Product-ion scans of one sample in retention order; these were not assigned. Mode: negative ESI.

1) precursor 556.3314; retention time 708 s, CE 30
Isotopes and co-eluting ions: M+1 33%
msms <- data.frame(mass = c(61.9289, 556.3318),
  intensity = c(1, 100))

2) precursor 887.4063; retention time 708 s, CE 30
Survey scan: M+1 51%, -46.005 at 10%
msms <- data.frame(mass = c(67.9085, 67.9126, 88.0137, 513.1853, 546.7966, 547.3660, 703.2372, 733.0602),
  intensity = c(98, 100, 24, 25, 26, 29, 27, 32))

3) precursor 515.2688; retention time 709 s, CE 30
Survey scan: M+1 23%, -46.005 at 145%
msms <- data.frame(mass = c(61.9886, 96.9600, 289.9997, 312.7352, 348.9405, 354.0578),
  intensity = c(20, 100, 17, 18, 20, 19))

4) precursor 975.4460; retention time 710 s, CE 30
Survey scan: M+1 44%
msms <- data.frame(mass = c(125.8402, 135.9612, 308.8911, 772.6420),
  intensity = c(57, 55, 72, 100))

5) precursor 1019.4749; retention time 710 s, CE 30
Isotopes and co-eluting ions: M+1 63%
msms <- data.frame(mass = c(182.1236, 237.8604, 466.8476, 744.5854, 772.2562, 928.8143),
  intensity = c(72, 60, 80, 94, 77, 100))

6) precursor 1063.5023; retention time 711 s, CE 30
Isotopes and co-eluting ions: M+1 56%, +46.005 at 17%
msms <- data.frame(mass = c(92.8877, 142.1429, 165.8274, 427.9498, 749.3654, 772.6831, 933.8158),
  intensity = c(44, 51, 44, 50, 53, 100, 57))

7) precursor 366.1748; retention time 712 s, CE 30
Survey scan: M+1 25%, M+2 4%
msms <- data.frame(mass = c(120.0123, 225.8083, 288.1978, 322.1844, 366.1709),
  intensity = c(66, 13, 34, 23, 100))

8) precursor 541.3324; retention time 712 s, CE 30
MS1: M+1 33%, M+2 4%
msms <- data.frame(mass = c(68.0091, 120.0125, 134.0282, 311.2054, 398.2371, 399.2408),
  intensity = c(4, 100, 2, 7, 24, 2))

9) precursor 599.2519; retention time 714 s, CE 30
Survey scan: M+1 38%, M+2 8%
msms <- data.frame(mass = c(78.9589, 96.9696, 122.0607, 136.0770, 146.0608, 152.9959, 214.1242, 229.0984, 231.1662, 241.0117, 241.0978, 242.1049, 257.1298, 283.2640, 284.2693, 301.1194, 302.1227, 315.0481),
  intensity = c(20, 5, 4, 5, 5, 69, 11, 10, 4, 44, 14, 7, 55, 96, 4, 100, 11, 26))

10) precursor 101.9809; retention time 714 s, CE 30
msms <- data.frame(mass = c(72.9940, 80.6949),
  intensity = c(100, 86))

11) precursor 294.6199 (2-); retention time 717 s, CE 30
msms <- data.frame(mass = c(54.0136, 57.4748, 59.5847, 68.0462, 79.9575, 80.9652, 81.9532, 97.4411, 111.4681, 149.0609, 150.0643, 165.0556, 166.6905, 178.0186, 183.2462, 191.7047, 229.0177, 230.0217, 247.1292, 294.6197, 318.1759, 360.1769, 360.2217, 361.2243, 493.0171),
  intensity = c(1, 1, 1, 4, 29, 1, 1, 2, 1, 8, 1, 1, 1, 1, 1, 1, 11, 1, 1, 100, 1, 1, 28, 6, 1))

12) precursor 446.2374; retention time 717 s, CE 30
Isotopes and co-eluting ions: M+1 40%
msms <- data.frame(mass = c(55.2739, 56.4262, 64.7951, 79.3573, 91.2421, 120.0125, 125.2394, 200.5306, 242.0201),
  intensity = c(2, 2, 2, 2, 2, 100, 2, 2, 2))

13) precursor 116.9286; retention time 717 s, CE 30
msms <- data.frame(mass = c(85.7501, 97.4357, 97.4428, 98.4396, 100.9663, 103.5751),
  intensity = c(25, 87, 100, 25, 24, 28))

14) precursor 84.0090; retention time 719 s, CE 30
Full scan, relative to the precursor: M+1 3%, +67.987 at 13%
msms <- data.frame(mass = c(73.6864),
  intensity = c(100))

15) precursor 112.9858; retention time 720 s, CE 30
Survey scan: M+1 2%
msms <- data.frame(mass = c(55.6023, 56.4183, 68.6449, 70.3311, 73.4495, 75.9708, 92.1734, 99.0848),
  intensity = c(65, 79, 73, 100, 77, 86, 75, 80))

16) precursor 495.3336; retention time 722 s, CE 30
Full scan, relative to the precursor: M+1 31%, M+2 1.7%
msms <- data.frame(mass = c(61.9884, 96.9602, 110.0033, 208.2507, 319.2639, 407.7558),
  intensity = c(49, 100, 35, 35, 40, 36))

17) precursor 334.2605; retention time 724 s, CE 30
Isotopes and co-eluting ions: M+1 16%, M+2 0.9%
msms <- data.frame(mass = c(60.9212, 112.9349, 251.9902, 276.1744, 291.1974),
  intensity = c(28, 32, 30, 100, 50))

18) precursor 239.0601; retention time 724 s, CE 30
msms <- data.frame(mass = c(68.0357, 91.0221, 113.0987, 115.8567, 151.0776, 223.0286, 224.0305),
  intensity = c(24, 6, 3, 3, 3, 100, 7))

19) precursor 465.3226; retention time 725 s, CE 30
msms <- data.frame(mass = c(73.0295, 96.9600, 99.0450, 327.2341, 329.2490, 347.2588, 401.3040, 407.2815, 421.2976),
  intensity = c(86, 100, 4, 4, 9, 13, 2, 3, 4))

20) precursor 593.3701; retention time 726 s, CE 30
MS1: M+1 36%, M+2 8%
msms <- data.frame(mass = c(59.0139, 258.8644, 427.9044, 540.2529, 593.3719),
  intensity = c(16, 11, 12, 10, 100))

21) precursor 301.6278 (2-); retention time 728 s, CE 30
msms <- data.frame(mass = c(66.0812, 68.3470, 74.8353, 76.0226, 79.9574, 80.9651, 96.9600, 134.2582, 163.0768, 178.1675, 243.0341, 301.6276, 360.2220, 361.2238, 422.3834, 449.4594, 508.7612, 529.3380),
  intensity = c(1, 1, 2, 4, 58, 3, 2, 2, 3, 2, 2, 100, 45, 8, 2, 1, 2, 2))

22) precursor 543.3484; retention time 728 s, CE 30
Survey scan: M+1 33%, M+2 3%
msms <- data.frame(mass = c(68.0970, 79.9574, 120.0125, 149.0607, 192.9958, 229.0178, 313.2204, 353.7265, 377.3871, 400.2522),
  intensity = c(40, 18, 100, 8, 6, 19, 8, 7, 7, 26))

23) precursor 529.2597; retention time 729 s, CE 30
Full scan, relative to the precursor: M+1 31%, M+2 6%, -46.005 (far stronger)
msms <- data.frame(mass = c(65.8949, 215.0030, 340.6597),
  intensity = c(70, 100, 84))

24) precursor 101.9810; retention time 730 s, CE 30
msms <- data.frame(mass = c(52.8584, 67.9426, 97.4388),
  intensity = c(12, 100, 47))

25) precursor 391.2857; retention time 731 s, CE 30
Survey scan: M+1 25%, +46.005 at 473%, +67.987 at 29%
msms <- data.frame(mass = c(391.1792, 391.2024, 391.2858, 391.3928),
  intensity = c(1, 1, 100, 1))

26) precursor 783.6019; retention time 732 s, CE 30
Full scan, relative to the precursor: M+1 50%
msms <- data.frame(mass = c(391.2856, 392.2891),
  intensity = c(100, 13))

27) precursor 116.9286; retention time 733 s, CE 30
msms <- data.frame(mass = c(52.4856, 60.6143, 66.0058, 68.2207, 68.6075, 73.1572, 97.4403),
  intensity = c(27, 26, 23, 23, 100, 26, 62))

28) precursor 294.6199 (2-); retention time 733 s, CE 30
msms <- data.frame(mass = c(53.4455, 64.6958, 70.6315, 72.2394, 73.6563, 79.9574, 80.4714, 80.9650, 106.9809, 136.5644, 149.0610, 150.0639, 158.3694, 165.0557, 229.0181, 230.0229, 268.8353, 294.6198, 318.1758, 360.2221, 361.2250, 368.2709, 384.8179, 509.2809),
  intensity = c(1, 1, 1, 1, 1, 26, 1, 1, 1, 1, 7, 1, 1, 3, 10, 1, 1, 100, 1, 29, 6, 1, 1, 1))

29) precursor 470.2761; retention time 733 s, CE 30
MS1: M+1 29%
msms <- data.frame(mass = c(61.9884),
  intensity = c(100))

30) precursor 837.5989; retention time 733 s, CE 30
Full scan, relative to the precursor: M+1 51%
msms <- data.frame(mass = c(68.0549, 93.0648, 343.2650, 363.2895, 407.2806, 408.2839, 429.2636, 430.2658, 837.5991),
  intensity = c(2, 6, 2, 2, 62, 11, 7, 1, 100))

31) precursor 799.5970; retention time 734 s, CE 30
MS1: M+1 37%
msms <- data.frame(mass = c(407.2806, 408.2839),
  intensity = c(100, 14))

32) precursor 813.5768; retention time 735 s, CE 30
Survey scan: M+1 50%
msms <- data.frame(mass = c(405.2649, 406.2684, 407.2806, 408.2839, 813.5774),
  intensity = c(100, 14, 25, 3, 7))

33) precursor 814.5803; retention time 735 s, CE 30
msms <- data.frame(mass = c(407.2806),
  intensity = c(100))

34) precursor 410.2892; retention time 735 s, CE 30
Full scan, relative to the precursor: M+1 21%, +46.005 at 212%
msms <- data.frame(mass = c(152.9958, 328.2651, 344.2629, 346.2736, 366.3017, 410.2893),
  intensity = c(1, 1, 1, 1, 1, 100))

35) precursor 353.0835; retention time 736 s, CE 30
msms <- data.frame(mass = c(72.0967, 103.0401, 126.8415, 273.0593),
  intensity = c(32, 95, 34, 100))

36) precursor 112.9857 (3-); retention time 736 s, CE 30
msms <- data.frame(mass = c(60.9896, 68.0439, 97.4390, 169.5600, 183.1333, 186.8966, 223.0813),
  intensity = c(14, 100, 48, 12, 11, 13, 13))

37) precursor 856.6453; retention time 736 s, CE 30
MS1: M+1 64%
msms <- data.frame(mass = c(74.0249, 448.3073, 449.3111),
  intensity = c(19, 100, 19))

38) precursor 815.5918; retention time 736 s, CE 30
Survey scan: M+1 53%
msms <- data.frame(mass = c(407.2805, 408.2838, 815.5927),
  intensity = c(100, 15, 6))

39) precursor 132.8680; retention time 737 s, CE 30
msms <- data.frame(mass = c(51.8472, 63.0879, 68.3066, 68.3106, 78.5385, 97.4391, 102.9855),
  intensity = c(32, 33, 100, 82, 33, 99, 33))

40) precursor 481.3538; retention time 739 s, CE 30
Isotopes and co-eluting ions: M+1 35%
msms <- data.frame(mass = c(59.9741, 89.0245, 96.9603, 347.9556, 481.3521),
  intensity = c(12, 100, 17, 15, 48))

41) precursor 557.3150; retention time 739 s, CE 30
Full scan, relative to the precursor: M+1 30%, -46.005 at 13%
msms <- data.frame(mass = c(59.0137, 61.9266, 61.9883, 79.9574, 80.9649, 82.9533, 96.9597, 121.0289, 139.1122, 162.0227, 163.0761, 171.1012, 174.0019, 243.0325, 297.8017, 329.2335, 519.6713, 557.3116),
  intensity = c(2, 6, 3, 52, 3, 2, 4, 3, 2, 3, 7, 2, 1, 8, 2, 2, 2, 100))

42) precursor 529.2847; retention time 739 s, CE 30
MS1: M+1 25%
msms <- data.frame(mass = c(61.9883, 68.0650, 68.0689, 79.9575, 80.9651, 96.9600, 161.0652, 434.6653, 483.1836, 521.0555, 529.2837),
  intensity = c(1, 1, 3, 1, 1, 6, 1, 1, 1, 1, 100))

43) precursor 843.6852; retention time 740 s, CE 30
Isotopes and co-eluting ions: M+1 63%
msms <- data.frame(mass = c(391.2859, 392.2892, 409.2954, 843.6859),
  intensity = c(100, 19, 7, 12))

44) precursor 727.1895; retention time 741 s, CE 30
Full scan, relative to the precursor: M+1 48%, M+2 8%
msms <- data.frame(mass = c(53.0787, 62.9256, 64.2140, 67.8329, 67.8369, 77.8259, 80.2785, 83.1725, 93.8169, 97.4369, 97.4436, 125.4564, 134.3647, 353.6022),
  intensity = c(14, 14, 13, 36, 100, 13, 14, 17, 16, 50, 34, 14, 14, 15))

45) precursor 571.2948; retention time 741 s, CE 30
msms <- data.frame(mass = c(50.0113, 61.9884, 79.9575, 121.0296, 152.9962, 163.0776, 187.0020, 205.0120, 223.0393, 225.0560, 251.0354, 255.2336, 265.0479, 295.0624, 309.0786, 311.8206, 313.0727, 339.0535, 353.0661, 369.0753, 379.0442, 457.0909, 458.0928, 483.0716, 484.0753, 491.3388, 545.1075, 571.2894),
  intensity = c(3, 13, 34, 44, 17, 8, 17, 12, 6, 5, 12, 12, 6, 10, 5, 4, 13, 5, 23, 7, 20, 46, 8, 27, 5, 27, 35, 100))

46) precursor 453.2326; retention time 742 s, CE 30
msms <- data.frame(mass = c(96.9600, 407.2802, 408.2838, 453.2317),
  intensity = c(17, 100, 10, 40))

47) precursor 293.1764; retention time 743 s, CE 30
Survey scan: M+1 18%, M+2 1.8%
msms <- data.frame(mass = c(71.0139, 192.1157, 220.1471, 221.1549, 222.1578, 236.1056, 237.1093, 293.1769),
  intensity = c(9, 4, 39, 100, 5, 100, 6, 36))

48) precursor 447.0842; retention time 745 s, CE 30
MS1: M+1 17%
msms <- data.frame(mass = c(64.9881, 73.0294, 78.9592, 86.9581, 87.9731, 102.1294, 152.0993, 241.0274, 281.0422, 301.0481, 321.0549, 324.9097, 403.2866, 447.0840),
  intensity = c(29, 81, 32, 25, 25, 25, 28, 44, 39, 37, 48, 28, 68, 100))

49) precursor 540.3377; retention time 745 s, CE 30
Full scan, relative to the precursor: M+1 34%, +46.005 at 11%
msms <- data.frame(mass = c(60.0401, 61.9885, 80.0852, 91.0466, 97.9062, 115.0302, 177.8345, 255.2337, 258.0327, 288.7065, 297.7812, 354.8257, 425.8471, 441.6880, 540.3367),
  intensity = c(4, 2, 2, 2, 1, 2, 1, 3, 2, 2, 2, 2, 2, 2, 100))

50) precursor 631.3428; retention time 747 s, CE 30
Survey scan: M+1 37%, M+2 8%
msms <- data.frame(mass = c(84.0454, 162.0230, 176.0382, 488.2480, 489.2494),
  intensity = c(15, 100, 2, 37, 6))

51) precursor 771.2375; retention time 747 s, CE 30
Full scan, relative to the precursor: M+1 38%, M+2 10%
msms <- data.frame(mass = c(77.9765, 99.0287, 135.1412, 136.9298, 356.8730, 398.4309),
  intensity = c(86, 86, 92, 82, 100, 95))

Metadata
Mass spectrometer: Thermo Scientific Q Exactive Plus
